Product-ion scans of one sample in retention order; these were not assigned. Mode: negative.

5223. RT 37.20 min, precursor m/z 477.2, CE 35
315.8|4;316.5|5;388.1|3;390.2|3;431.2|11;432.3|100;460.2|3

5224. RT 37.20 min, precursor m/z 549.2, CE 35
223.2|7;225.2|9;255.1|4;292.0|4;297.3|14;325.2|12;327.0|5;343.2|4;351.4|6;369.2|24;387.2|23;417.5|7;459.2|21;461.2|6;489.0|8;502.5|9;503.2|100;505.1|10;511.7|8;513.7|4;519.0|5;531.5|23

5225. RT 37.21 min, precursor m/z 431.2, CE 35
130.9|5;143.0|20;160.9|18;179.0|35;269.1|100;270.2|18;323.1|10;372.0|2

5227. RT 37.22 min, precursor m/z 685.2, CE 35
199.1|4;243.3|3;301.2|11;323.3|4;343.0|4;361.1|34;403.3|3;433.2|5;445.2|5;463.2|7;469.3|2;503.2|9;505.2|14;523.2|100;553.3|3;565.2|3;570.4|14;595.3|14;603.6|4;625.1|11;667.3|7

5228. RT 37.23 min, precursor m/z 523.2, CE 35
199.1|28;213.4|4;222.9|4;259.1|5;271.0|5;301.4|9;304.4|5;317.0|6;325.2|4;331.1|5;341.1|11;343.3|16;360.7|4;361.3|100;368.8|5;403.1|5;433.1|45;459.1|4;463.2|14;491.8|10;493.6|6;505.3|32

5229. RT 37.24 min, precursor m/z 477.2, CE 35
316.1|9;317.2|2;342.2|4;353.3|2;387.7|3;416.1|5;431.2|9;432.3|100;434.3|3;448.3|3;459.6|6;460.5|7;461.3|3

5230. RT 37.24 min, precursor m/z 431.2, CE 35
131.0|4;143.0|17;149.1|2;161.0|23;179.0|35;269.1|100;270.1|17;323.2|9;324.3|3;413.2|5

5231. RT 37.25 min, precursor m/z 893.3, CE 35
449.1|19;507.0|23;569.0|38;642.5|21;695.3|58;711.0|29;731.5|60;766.8|13;777.5|22;783.4|20;803.6|31;804.4|21;805.2|14;812.2|22;831.3|21;833.4|18;849.1|81;869.4|31;871.7|41;873.1|22;874.5|32;875.3|100

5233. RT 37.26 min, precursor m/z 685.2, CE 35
199.2|4;300.9|3;343.3|4;361.2|22;445.1|6;463.1|9;469.1|4;473.1|2;486.9|3;503.1|10;505.1|12;523.2|100;553.4|2;565.4|5;569.4|3;570.5|4;595.3|7;613.3|4;638.8|4;655.5|3;666.4|4;667.3|10

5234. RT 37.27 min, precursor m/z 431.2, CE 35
125.2|2;130.9|3;143.0|14;148.9|2;160.9|23;179.0|36;180.0|2;269.1|100;270.1|16;323.2|8;372.3|3;396.2|3;414.2|3

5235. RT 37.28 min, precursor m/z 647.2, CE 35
431.3|100;603.2|2;629.3|2

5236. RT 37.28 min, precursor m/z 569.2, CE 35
263.3|16;311.0|23;359.5|35;389.3|100;391.2|22;406.9|26;407.6|34;475.1|15;479.5|46;487.8|51;493.5|29;495.2|18;509.0|46;511.9|52;521.0|46;525.3|88;533.3|28;537.0|40;538.9|65;539.6|28;549.1|59;551.4|51

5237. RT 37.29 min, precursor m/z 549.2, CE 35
162.9|6;174.0|4;225.2|11;236.1|4;297.3|5;325.1|4;329.2|4;331.2|5;372.3|4;384.4|4;387.3|56;429.0|5;439.2|4;459.2|7;488.5|4;489.3|37;501.1|4;503.3|100;505.2|4;505.8|5;519.4|14;531.3|15

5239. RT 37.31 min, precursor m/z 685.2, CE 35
199.1|7;342.5|4;343.3|6;361.3|31;445.2|5;463.1|9;469.4|6;503.4|5;505.3|16;507.4|3;522.2|12;523.3|100;559.7|3;567.3|4;569.3|5;570.5|8;595.2|7;619.7|3;625.5|3;655.3|4;663.2|7;667.2|8

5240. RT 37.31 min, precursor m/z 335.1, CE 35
100.9|3;160.9|5;173.0|100;215.1|4;245.0|15;275.2|30;317.2|5

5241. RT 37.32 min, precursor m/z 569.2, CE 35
311.1|36;359.2|20;388.2|13;389.2|39;406.0|16;407.1|37;437.4|15;454.2|21;467.3|29;473.0|25;478.1|28;491.4|26;510.6|16;523.2|16;524.6|16;525.3|17;527.7|22;532.6|17;538.7|21;539.5|17;550.3|15;551.3|100

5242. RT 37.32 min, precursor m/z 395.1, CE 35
118.5|2;160.8|6;178.9|34;191.0|5;202.1|10;215.2|39;217.1|10;220.3|3;240.9|2;275.3|4;289.2|2;305.0|12;309.1|3;313.8|15;333.3|6;335.3|2;349.2|100;351.3|11;359.0|3;365.3|5;367.3|2;377.3|25

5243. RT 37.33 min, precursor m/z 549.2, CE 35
163.1|11;329.4|8;333.2|8;351.5|6;369.3|17;373.8|6;379.3|11;383.2|7;386.3|9;387.2|37;429.2|6;443.3|5;453.2|5;459.2|22;461.0|20;468.9|12;489.3|10;503.3|100;521.2|7;526.8|9;530.3|8;531.4|30

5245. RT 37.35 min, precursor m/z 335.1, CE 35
101.0|3;111.0|2;161.0|4;173.0|100;197.1|2;215.1|3;245.0|18;275.1|37;317.1|5

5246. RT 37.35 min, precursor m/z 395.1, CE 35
143.0|3;159.1|2;161.1|4;179.1|31;190.9|3;202.0|5;215.1|33;217.1|14;259.0|4;295.2|2;305.2|3;313.7|8;335.2|7;349.3|100;350.6|3;351.3|4;355.1|3;376.6|2;377.3|15

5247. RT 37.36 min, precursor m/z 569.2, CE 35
229.1|10;265.3|13;341.6|16;359.2|16;363.7|21;388.1|13;389.3|75;407.2|31;438.3|11;467.5|17;471.1|15;479.4|100;480.2|11;493.4|12;495.6|17;507.6|17;509.4|16;511.1|10;523.2|12;549.3|23;551.1|87;552.4|12

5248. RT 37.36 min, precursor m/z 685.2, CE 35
199.2|5;342.9|5;361.3|16;362.2|9;463.1|7;470.0|5;503.2|21;504.2|4;506.4|19;523.3|46;524.3|100;541.2|5;557.4|5;596.2|25;598.4|11;624.3|9;631.9|7;642.2|7;644.4|6;663.7|5;667.7|4;668.4|8

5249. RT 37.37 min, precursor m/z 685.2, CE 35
341.2|12;345.3|6;362.0|4;363.1|7;405.2|5;417.2|4;435.3|15;447.3|7;465.3|12;469.4|5;470.2|4;507.2|29;525.3|100;561.2|4;567.3|15;571.4|5;596.4|7;597.2|52;627.2|45;643.3|4;651.3|5;669.3|43

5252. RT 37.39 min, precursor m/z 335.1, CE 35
101.0|4;160.9|3;173.0|100;197.1|2;215.1|4;244.5|2;245.1|18;275.1|38;317.2|4

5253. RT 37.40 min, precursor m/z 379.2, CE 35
129.0|2;157.1|3;199.1|2;217.1|100;259.1|8;289.1|22;317.3|3;319.2|51;349.0|2;361.1|6

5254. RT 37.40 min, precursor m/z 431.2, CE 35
143.0|7;149.1|5;161.0|17;179.0|27;215.0|34;235.4|3;251.2|8;253.1|5;263.3|4;269.1|100;299.5|3;315.3|3;323.1|3;340.8|4;371.0|3;383.3|3;385.2|8;387.2|10;396.2|7;411.1|3;412.3|3;413.2|20

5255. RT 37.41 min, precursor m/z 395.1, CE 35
118.7|3;124.8|2;141.1|3;143.1|3;179.0|37;199.2|3;215.1|41;217.1|21;233.1|3;259.3|2;261.2|3;305.0|4;313.6|9;314.7|2;349.3|100;351.4|11;355.5|3;377.3|32

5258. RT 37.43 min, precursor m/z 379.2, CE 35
157.1|3;217.2|100;259.0|7;289.0|24;319.2|57;361.3|5

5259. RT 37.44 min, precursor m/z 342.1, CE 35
129.0|15;147.0|7;159.1|3;164.1|97;177.0|21;204.1|19;222.0|100;234.0|7;324.0|4

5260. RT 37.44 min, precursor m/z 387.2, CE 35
119.0|3;161.0|3;163.1|100;179.0|5;207.2|36;225.1|17;267.1|3;297.3|7;327.2|10;341.1|36;343.2|4;369.3|10

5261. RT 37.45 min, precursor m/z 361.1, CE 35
155.1|7;160.9|7;181.1|2;199.1|100;217.0|3;223.0|4;241.2|4;271.0|20;301.2|17;315.1|41;316.2|3;317.3|4;331.1|2;343.2|7

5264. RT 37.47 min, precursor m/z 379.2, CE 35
155.1|2;157.0|3;199.1|2;217.1|100;259.2|8;289.0|24;319.2|53;361.2|3

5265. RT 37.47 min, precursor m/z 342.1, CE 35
129.0|17;147.1|8;159.1|3;164.1|92;177.0|24;190.1|2;204.1|14;222.1|100;233.9|5;280.2|2;306.2|2;324.1|3

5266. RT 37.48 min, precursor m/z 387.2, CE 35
113.0|2;149.0|4;160.9|3;163.0|100;178.9|3;207.1|42;225.2|19;267.2|3;297.1|12;322.7|2;327.3|11;341.2|45;343.3|4;369.3|11

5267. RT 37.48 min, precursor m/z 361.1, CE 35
155.1|6;161.0|5;181.0|3;199.1|100;217.1|3;223.2|3;241.1|4;271.0|22;301.1|14;315.1|35;316.4|4;317.3|5;343.2|7

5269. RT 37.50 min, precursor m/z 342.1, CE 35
129.0|14;147.0|6;158.9|3;164.0|79;177.0|19;204.0|15;222.2|100;234.1|4;280.2|2;324.2|3

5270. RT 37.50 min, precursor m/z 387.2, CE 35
118.9|4;149.2|2;161.0|4;163.1|100;179.0|2;207.1|39;209.0|2;225.2|18;267.1|2;297.2|9;322.6|2;327.3|15;340.5|4;341.3|32;342.4|2;343.3|3;369.2|14

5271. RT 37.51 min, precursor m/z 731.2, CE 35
341.0|29;389.3|22;495.3|29;539.5|27;550.5|27;551.4|39;555.6|24;568.4|74;569.1|62;576.8|48;617.6|30;640.3|34;641.3|31;649.4|54;650.5|38;664.9|21;670.2|42;700.0|39;709.3|97;711.3|100;712.4|57;713.3|49

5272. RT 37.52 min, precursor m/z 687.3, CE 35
201.2|4;303.1|5;341.1|13;345.1|5;363.2|8;405.3|4;435.2|19;447.2|4;465.2|14;489.2|3;507.2|25;509.5|5;523.3|5;524.4|25;525.4|100;567.3|13;597.1|25;606.3|4;609.3|8;627.2|28;668.1|4;669.3|23

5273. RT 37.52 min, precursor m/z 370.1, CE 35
323.1|21;324.1|100

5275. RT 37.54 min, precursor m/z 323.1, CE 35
100.9|24;112.9|19;118.9|5;125.0|7;131.0|5;143.0|26;158.9|6;161.0|100;167.1|3;179.1|15;202.9|17;215.0|3;221.1|18;233.0|87;235.1|5;251.0|3;263.2|3;275.2|7;277.1|21;278.9|4;293.0|6;305.2|31

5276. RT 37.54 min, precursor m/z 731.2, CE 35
388.3|30;389.3|42;395.3|21;403.1|22;539.9|46;550.6|53;551.3|87;568.3|76;569.3|95;598.4|36;604.4|36;622.9|42;640.5|36;641.4|57;649.7|81;660.7|23;670.9|61;673.8|53;687.2|84;708.7|19;711.8|19;713.5|100

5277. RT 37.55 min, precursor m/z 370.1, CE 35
323.2|16;324.1|100

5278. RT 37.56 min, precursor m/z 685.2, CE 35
221.0|5;341.2|11;363.3|27;405.2|4;417.1|5;435.3|11;463.2|5;465.3|17;507.3|21;509.5|5;515.4|7;523.3|11;524.5|24;525.4|100;567.4|10;597.1|49;609.3|8;627.2|38;643.6|8;664.8|6;668.7|5;669.4|18

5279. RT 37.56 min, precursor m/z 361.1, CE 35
155.0|7;161.0|4;199.0|100;223.1|4;241.1|3;271.1|26;301.1|20;315.1|19;317.3|2;331.1|3;343.1|6

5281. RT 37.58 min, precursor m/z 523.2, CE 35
199.2|29;201.1|3;241.4|3;253.2|4;263.3|4;271.1|8;283.0|3;301.1|11;325.0|3;331.4|3;341.3|4;343.3|9;359.4|4;361.3|100;381.3|5;403.4|8;433.2|36;463.5|22;479.3|18;487.6|4;505.2|26;514.3|6

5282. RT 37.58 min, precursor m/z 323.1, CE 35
100.9|22;113.0|33;119.0|4;125.0|6;130.9|7;143.0|28;158.9|3;161.0|100;167.0|4;179.0|17;197.0|4;203.1|20;215.1|5;221.1|13;233.1|69;235.1|7;251.0|3;263.1|10;275.0|5;277.1|22;293.1|5;305.2|26

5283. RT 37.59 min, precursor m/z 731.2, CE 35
223.2|24;380.1|36;387.9|52;395.0|60;515.1|36;545.8|56;551.3|38;566.3|28;568.3|65;569.4|76;611.4|37;641.1|100;642.0|25;671.0|49;686.1|50;687.3|84;701.1|70;709.0|59;710.0|28;711.4|32;712.4|98;713.5|100

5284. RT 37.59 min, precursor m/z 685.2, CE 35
201.2|4;303.1|12;362.7|10;363.3|18;399.4|3;405.2|4;435.3|21;465.1|11;507.2|25;509.2|5;525.3|100;567.1|19;579.3|5;583.7|3;586.4|4;597.3|22;606.4|9;609.2|4;627.2|34;643.0|5;669.2|23;670.4|4

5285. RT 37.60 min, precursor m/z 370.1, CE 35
323.1|10;324.1|100

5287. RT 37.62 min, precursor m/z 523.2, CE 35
155.1|4;199.1|13;241.1|7;271.2|8;283.1|3;299.2|2;301.1|5;340.9|6;343.2|14;361.2|100;367.3|2;390.5|2;403.4|6;421.1|3;433.3|31;445.4|4;461.3|5;462.3|3;463.2|7;475.5|8;479.2|3;505.3|20

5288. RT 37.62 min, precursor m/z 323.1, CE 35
100.9|24;112.9|27;119.0|6;125.0|8;128.9|4;130.9|9;143.0|23;154.9|4;161.0|100;167.0|4;179.0|18;203.0|12;215.1|3;221.1|11;233.1|83;235.1|7;245.0|4;263.0|5;275.1|7;277.1|26;293.2|6;305.1|35

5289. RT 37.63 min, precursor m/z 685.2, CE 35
199.2|22;302.4|12;330.3|11;342.2|15;343.2|9;361.2|20;362.3|19;403.3|11;463.4|9;492.3|9;505.2|16;506.1|10;523.3|99;524.3|100;566.4|9;596.1|14;605.0|9;625.4|25;626.5|9;642.3|13;664.0|14;668.5|26

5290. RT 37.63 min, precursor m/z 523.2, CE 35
199.0|21;200.2|40;228.2|16;241.9|25;254.3|45;302.0|15;322.2|27;344.2|33;345.3|17;361.2|100;362.2|97;404.2|21;407.1|17;423.4|16;433.2|21;434.3|69;444.2|17;464.1|83;482.6|17;488.3|18;506.3|56;508.3|21

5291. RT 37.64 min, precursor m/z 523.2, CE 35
179.0|12;201.1|15;273.1|5;302.8|6;315.1|4;327.2|3;345.2|14;362.2|3;363.2|38;375.3|6;399.2|3;405.2|21;417.2|8;434.1|2;435.3|88;445.1|3;465.2|100;481.4|4;489.4|6;495.3|3;505.2|5;507.3|35

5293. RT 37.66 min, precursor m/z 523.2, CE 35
199.1|30;213.1|4;271.1|6;282.9|4;301.1|26;325.1|14;341.4|5;343.1|8;361.2|100;373.4|3;389.6|7;391.2|4;402.6|4;403.4|5;413.3|3;433.2|18;451.4|3;461.4|6;463.3|14;479.1|5;493.5|3;505.3|22

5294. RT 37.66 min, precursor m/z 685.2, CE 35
199.1|3;342.2|28;343.1|2;361.1|22;433.1|3;503.3|2;505.2|10;523.3|100;565.1|5;589.2|3;594.9|5;595.5|2;625.3|9;667.4|12;669.5|3

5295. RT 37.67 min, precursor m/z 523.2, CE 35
199.2|37;200.2|52;241.9|11;325.3|19;332.2|18;339.3|11;343.2|21;344.2|12;361.2|33;362.2|70;404.2|13;432.2|24;434.2|100;446.2|24;448.6|14;464.2|48;479.9|38;492.6|17;494.1|29;497.0|29;506.4|72;507.4|16

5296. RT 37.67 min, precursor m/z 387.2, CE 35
113.0|4;119.0|2;143.0|3;163.1|100;164.1|28;179.0|2;207.1|65;208.2|22;225.2|6;226.2|4;297.1|5;298.1|5;327.1|4;328.3|4;342.2|6;369.3|14;370.3|8

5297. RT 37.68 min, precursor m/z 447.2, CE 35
179.0|4;247.1|31;323.2|6;357.1|5;366.4|2;375.0|2;401.1|100;402.1|3;403.1|3;429.1|5

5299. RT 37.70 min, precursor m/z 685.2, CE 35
199.1|4;301.1|4;316.3|3;342.2|32;343.3|9;361.2|34;403.3|3;445.3|4;462.7|4;486.2|2;503.2|9;504.5|4;505.2|14;523.3|100;594.7|5;595.4|9;625.4|6;639.8|2;667.1|12

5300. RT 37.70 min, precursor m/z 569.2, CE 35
347.2|22;371.4|11;388.2|12;389.3|63;407.4|95;439.2|14;445.5|12;455.4|14;461.4|16;462.1|22;465.4|26;479.2|31;481.1|11;490.5|11;509.3|24;521.2|21;523.1|35;525.2|54;539.4|44;549.2|49;551.3|100;560.2|14

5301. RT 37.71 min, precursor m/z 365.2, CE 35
113.0|2;159.1|2;161.0|9;303.2|2;305.2|38;347.2|100

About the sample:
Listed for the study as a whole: food metagenome, blank sample
Instrument: LTQ-FT (Thermo Fisher Scientific)
Sample: food: Honey; organism: food metagenome
Project: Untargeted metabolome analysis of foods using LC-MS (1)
